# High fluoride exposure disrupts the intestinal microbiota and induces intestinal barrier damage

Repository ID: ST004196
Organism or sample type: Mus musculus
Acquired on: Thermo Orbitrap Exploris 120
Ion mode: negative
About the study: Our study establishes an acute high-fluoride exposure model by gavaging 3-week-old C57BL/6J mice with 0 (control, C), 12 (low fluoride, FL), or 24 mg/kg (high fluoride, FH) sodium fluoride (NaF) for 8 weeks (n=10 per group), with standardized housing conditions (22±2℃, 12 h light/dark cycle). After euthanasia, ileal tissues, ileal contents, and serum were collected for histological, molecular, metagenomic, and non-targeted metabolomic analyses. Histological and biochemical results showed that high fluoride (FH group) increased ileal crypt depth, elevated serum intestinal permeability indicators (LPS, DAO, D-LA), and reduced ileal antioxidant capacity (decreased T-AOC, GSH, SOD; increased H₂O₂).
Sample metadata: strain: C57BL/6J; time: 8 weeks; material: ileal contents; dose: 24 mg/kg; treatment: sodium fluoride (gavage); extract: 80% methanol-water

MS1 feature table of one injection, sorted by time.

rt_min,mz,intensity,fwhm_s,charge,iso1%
4.47,488.3086,2.5e6,3,-,-
4.47,416.2104,2.3e6,8,-,-
4.47,297.1267,1.1e6,5,-,-
4.47,581.7865,1.0e6,2,2,63
4.47,487.5212,6.0e5,4,-,-
4.47,663.3727,1.5e6,3,1,40
4.47,90.8312,1.0e6,1,-,-
4.48,251.0954,1.7e6,4,-,-
4.48,399.1952,5.6e5,2,-,-
4.48,828.5289,5.5e5,3,-,-
4.48,508.3272,1.8e6,2,1,37
4.48,475.2891,1.6e6,2,-,-
4.48,899.5721,1.4e6,2,1,59
4.48,417.2482,1.0e6,2,-,-
4.48,244.0693,7.1e5,4,-,-
4.48,546.2558,6.7e5,3,-,-
4.48,395.1892,6.5e5,3,-,-
4.48,633.3606,6.3e5,2,-,-
4.48,443.2274,5.1e5,2,-,-
4.49,403.2479,3.5e6,2,1,27
4.49,815.4601,2.5e6,3,-,-
4.49,289.1204,2.0e6,13,-,-
4.49,733.4885,1.2e6,2,1,40
4.49,90.9430,8.2e5,3,-,-
4.49,309.6423,6.3e5,6,-,-
4.49,449.2536,4.2e6,3,1,29
4.49,434.2204,3.7e6,6,-,-
4.49,461.7363,3.5e6,3,2,46
4.49,392.2278,3.0e6,4,1,29
4.49,735.5033,2.9e6,2,1,48
4.49,447.1685,2.2e6,4,1,33
4.49,90.8315,2.0e6,2,-,-
4.49,489.3208,1.9e6,4,-,-
4.49,195.8105,1.7e6,3,-,-
4.49,785.3555,1.6e6,2,1,41
4.49,499.7503,9.1e5,3,2,39
4.49,330.1374,6.5e5,2,-,-
4.49,703.4079,5.4e5,2,-,-
4.49,327.1238,5.4e5,3,-,-
4.49,73.2752,5.3e5,1,-,-
4.50,333.0890,2.2e6,2,-,-
4.50,197.8075,2.1e6,3,-,-
4.50,298.1154,1.4e6,3,-,-
4.50,633.3267,1.3e6,3,1,42
4.50,492.0711,1.2e6,3,-,-
4.50,490.0739,1.2e6,3,-,-
4.50,199.8045,1.0e6,3,-,-
4.50,716.4766,8.1e5,3,-,-
4.50,977.5809,7.8e5,2,1,75
4.50,740.4763,7.4e5,2,-,-
4.50,279.7666,6.7e5,3,-,-
4.50,875.5170,6.7e5,3,1,66
4.50,335.0861,6.7e5,2,-,-
4.50,671.2889,6.5e5,2,-,-
4.50,859.5227,6.4e5,2,-,-
4.50,135.8945,6.3e5,7,-,-
4.50,453.7382,5.5e5,2,-,-
4.50,415.0479,1.9e6,2,1,31
4.50,136.8913,1.6e6,6,-,-
4.50,360.1079,1.1e6,2,-,-
4.50,540.3001,1.0e6,4,1,44
4.50,861.5378,9.0e5,3,1,61
4.50,535.2355,6.9e5,3,-,-
4.51,515.2666,2.9e6,3,1,33
4.51,341.0724,9.3e5,7,-,-
4.51,473.0933,8.9e5,3,-,-
4.51,973.5325,8.7e5,2,1,72
4.51,816.5324,7.4e5,2,1,61
4.51,529.0830,7.0e5,3,-,-
4.51,627.3541,6.9e5,2,1,44
4.51,826.5130,5.2e5,3,-,-
4.51,510.1622,5.2e5,3,-,-
4.51,277.7696,5.2e5,3,-,-
4.51,216.8533,2.1e6,7,-,-
4.51,501.2844,1.5e6,3,1,38
4.51,498.7442,1.3e6,2,2,40
4.51,435.2237,1.0e6,5,-,-
4.51,799.4650,9.8e5,3,1,45
4.51,475.1096,7.9e5,3,-,-
4.51,490.3238,7.1e5,3,-,-
4.51,397.2195,6.7e5,3,-,-
4.51,827.5255,6.6e5,3,-,-
4.51,547.3261,6.4e5,2,-,-
4.51,491.1037,6.4e5,5,-,-
4.52,970.7080,2.9e6,2,1,49
4.52,499.2698,2.1e6,3,-,-
4.52,301.2013,2.0e6,3,-,-
4.52,661.3220,1.4e6,3,1,36
4.52,619.3050,1.1e6,4,-,-
4.52,794.5402,2.3e6,2,1,54
4.52,541.2648,8.6e5,1,-,-
4.52,888.5829,8.6e5,1,1,55
4.52,486.1617,5.5e5,4,-,-
4.52,252.0729,5.2e5,4,-,-
4.52,527.2670,3.2e6,6,1,32
4.52,564.2257,2.6e6,2,1,42
4.52,489.2691,1.5e6,2,1,37
4.52,500.2743,1.4e6,2,-,-
4.52,478.3159,1.3e6,2,-,-
4.52,503.3127,1.3e6,1,-,-
